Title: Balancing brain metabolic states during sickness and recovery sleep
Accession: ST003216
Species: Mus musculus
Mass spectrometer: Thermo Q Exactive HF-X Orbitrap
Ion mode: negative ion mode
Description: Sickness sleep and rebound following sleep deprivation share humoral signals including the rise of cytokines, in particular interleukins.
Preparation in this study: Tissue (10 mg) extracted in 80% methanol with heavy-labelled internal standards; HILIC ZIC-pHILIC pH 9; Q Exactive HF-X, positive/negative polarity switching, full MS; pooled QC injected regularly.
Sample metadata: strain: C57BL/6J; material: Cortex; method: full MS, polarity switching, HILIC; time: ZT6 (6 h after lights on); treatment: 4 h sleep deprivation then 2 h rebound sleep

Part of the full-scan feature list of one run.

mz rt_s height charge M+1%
349.0184 547 1.0e6 - -
168.0276 547 9.1e5 - -
351.0139 547 4.3e5 - -
103.0529 547 3.8e5 - -
175.0246 548 4.3e6 1 9
145.5331 548 1.2e6 - -
146.0540 548 1.1e6 - -
146.5609 548 1.1e6 - -
128.0383 548 5.5e5 - -
264.1087 548 4.4e5 - -
233.1545 548 4.4e5 - -
129.0322 548 3.9e5 - -
766.1080 548 3.4e5 - -
133.0869 548 3.0e5 - -
147.0516 549 1.4e6 - -
250.0097 549 1.0e6 - -
134.0489 549 3.5e5 - -
423.0908 550 3.6e6 1 13
158.9518 550 3.4e6 - -
261.0726 550 1.6e6 - -
329.1116 550 1.5e6 - -
388.0585 550 7.2e5 - -
204.0511 550 7.0e5 - -
154.0621 550 5.4e5 - -
251.9733 550 5.0e5 - -
321.1300 550 3.5e5 - -
246.9050 550 3.4e5 - -
101.0607 551 3.8e6 - -
146.0498 551 3.1e6 - -
382.5502 551 1.0e6 - -
184.9384 551 7.1e5 - -
254.6976 551 6.6e5 - -
292.0624 551 6.2e5 - -
411.0937 551 6.1e5 - -
236.9292 551 5.3e5 - -
84.0090 553 1.6e6 - -
154.0273 553 6.1e5 - -
282.8900 553 3.8e5 - -
174.0877 553 3.4e5 - -
264.0405 554 3.6e6 - -
87.0450 554 3.5e6 - -
122.9851 554 2.2e6 - -
95.9617 554 1.3e6 - -
346.0223 554 9.8e5 - -
428.0042 554 9.3e5 - -
98.0246 554 8.0e5 - -
168.0429 554 3.7e5 - -
114.0194 555 4.1e6 - -
178.0539 555 4.0e6 - -
115.0034 555 3.3e6 - -
112.0402 555 3.2e6 - -
152.0116 555 2.0e6 - -
204.9126 555 1.5e6 - -
244.9384 555 1.3e6 - -
82.9789 555 6.0e5 - -
343.0569 555 3.8e5 - -
611.0705 555 3.6e5 - -
222.9233 556 3.5e6 - -
286.8946 556 1.4e6 - -
439.0885 556 1.0e6 - -
180.8996 556 9.6e5 - -
122.0327 556 4.6e5 - -
174.0567 557 2.1e6 - -
174.0270 558 3.3e6 - -
173.3740 558 1.6e6 2 25
174.7110 558 1.6e6 - -
296.0303 558 1.3e6 - -
397.1144 558 8.5e5 - -
357.1065 558 7.7e5 - -
532.1547 558 7.5e5 - -
196.0226 558 7.0e5 - -
479.0962 558 5.6e5 - -
160.0613 559 2.6e6 - -
151.0399 559 8.0e5 - -
152.9957 559 7.0e5 - -
93.0176 559 4.5e5 - -
133.0608 559 4.4e5 - -
92.0216 559 4.0e5 - -
86.0246 559 3.8e5 - -
86.5166 560 2.8e6 - -
389.0965 560 2.6e6 - -
185.1545 560 9.2e5 - -
133.0271 560 7.9e5 - -
84.0454 560 7.3e5 - -
96.9930 560 6.7e5 - -
157.0868 560 5.6e5 - -
75.0450 560 5.3e5 - -
214.0233 560 3.9e5 - -
88.0335 560 3.5e5 - -
74.0247 561 2.9e6 - -
177.0482 561 1.4e6 - -
429.1039 561 1.1e6 - -
140.0116 561 8.0e5 - -
129.0430 561 6.0e5 - -
214.0738 561 5.7e5 - -
135.0450 561 4.7e5 - -
88.0472 561 3.3e5 - -
159.0299 561 3.2e5 - -
174.0487 563 2.7e6 - -
273.0380 563 1.7e6 - -
362.9979 563 5.5e5 - -
108.0423 563 4.9e5 - -
225.0991 564 4.6e6 - -
137.0405 564 3.4e6 - -
132.0426 564 1.5e6 - -
161.0453 564 1.1e6 - -
273.9659 564 1.1e6 - -
411.0783 564 5.7e5 - -
115.0763 565 4.3e6 - -
174.0612 565 2.9e6 - -
371.0705 565 1.4e6 - -
320.9871 565 8.9e5 - -
166.0289 565 6.4e5 - -
121.0406 565 3.9e5 - -
322.9825 565 3.5e5 - -
78.9590 566 3.9e6 - -
386.0622 566 1.3e6 - -
250.1447 566 4.4e5 - -
221.1181 566 3.4e5 - -
135.0297 567 2.0e6 - -
115.0399 567 1.0e6 - -
205.9603 567 6.9e5 - -
382.1000 567 4.7e5 - -
329.0600 567 4.3e5 - -
304.0436 568 1.7e6 - -
368.0360 568 5.8e5 - -
170.9877 568 4.7e5 - -
478.0898 568 4.5e5 - -
154.0121 568 3.0e5 - -
157.1232 569 4.7e6 - -
174.9564 569 4.5e6 - -
117.0191 569 2.2e6 - -
156.9459 569 1.6e6 - -
212.9624 569 9.4e5 - -
365.0016 569 6.9e5 - -
382.0941 569 4.0e5 - -
354.0723 569 3.6e5 - -
233.1545 569 3.6e5 - -
143.0712 569 3.6e5 - -
121.0293 570 4.3e6 - -
219.1752 570 3.8e6 - -
112.0515 570 2.7e6 - -
300.0487 570 2.4e6 1 10
248.9835 570 1.7e6 - -
402.9865 570 1.2e6 - -
366.9653 570 8.6e5 - -
351.0057 570 7.1e5 - -
96.9773 570 5.5e5 - -
472.0622 570 4.9e5 - -
346.9700 570 4.3e5 - -
224.0232 570 3.6e5 - -
230.0221 570 3.4e5 - -
384.9760 570 3.1e5 - -
270.9315 571 1.0e6 1 11
252.9882 571 6.8e5 - -
103.0035 571 5.9e5 - -
247.0487 571 3.3e5 - -
503.0280 571 3.0e5 - -
115.0763 573 4.8e6 - -
659.1143 573 5.7e5 - -
446.1179 573 3.6e5 - -
274.1044 574 3.0e6 1 9
171.1389 574 1.6e6 - -
174.0880 574 1.4e6 - -
131.0824 574 8.4e5 - -
280.0226 574 4.1e5 - -
555.0089 574 4.1e5 - -
428.0262 575 3.5e6 1 12
143.1076 575 3.4e6 - -
146.0457 575 3.1e6 - -
487.0999 575 2.7e6 1 13
647.0650 575 1.9e6 1 17
405.0103 575 8.6e5 1 11
211.0012 575 7.4e5 - -
401.0057 575 7.4e5 - -
498.9925 575 5.2e5 - -
191.0196 575 4.7e5 - -
422.9539 575 4.3e5 - -
498.0766 575 4.2e5 - -
80.7580 575 4.0e5 - -
401.0251 575 3.8e5 - -
111.0199 575 3.6e5 - -
172.9578 575 3.5e5 - -
80.7588 575 3.1e5 - -
464.9769 575 3.0e5 - -
229.0117 576 4.3e6 1 6
101.0606 576 4.3e6 - -
93.0344 576 4.2e6 - -
135.0298 576 3.8e6 - -
166.0542 576 2.2e6 - -
84.0090 576 1.5e6 - -
129.0192 576 1.3e6 - -
553.0479 576 4.4e5 1 15
233.0777 576 4.2e5 - -
73.0294 577 4.1e6 - -
129.0919 577 2.3e6 - -
112.0403 577 1.3e6 - -
154.0621 577 1.1e6 - -
334.1254 577 1.0e6 1 14
341.0041 577 8.0e5 - -
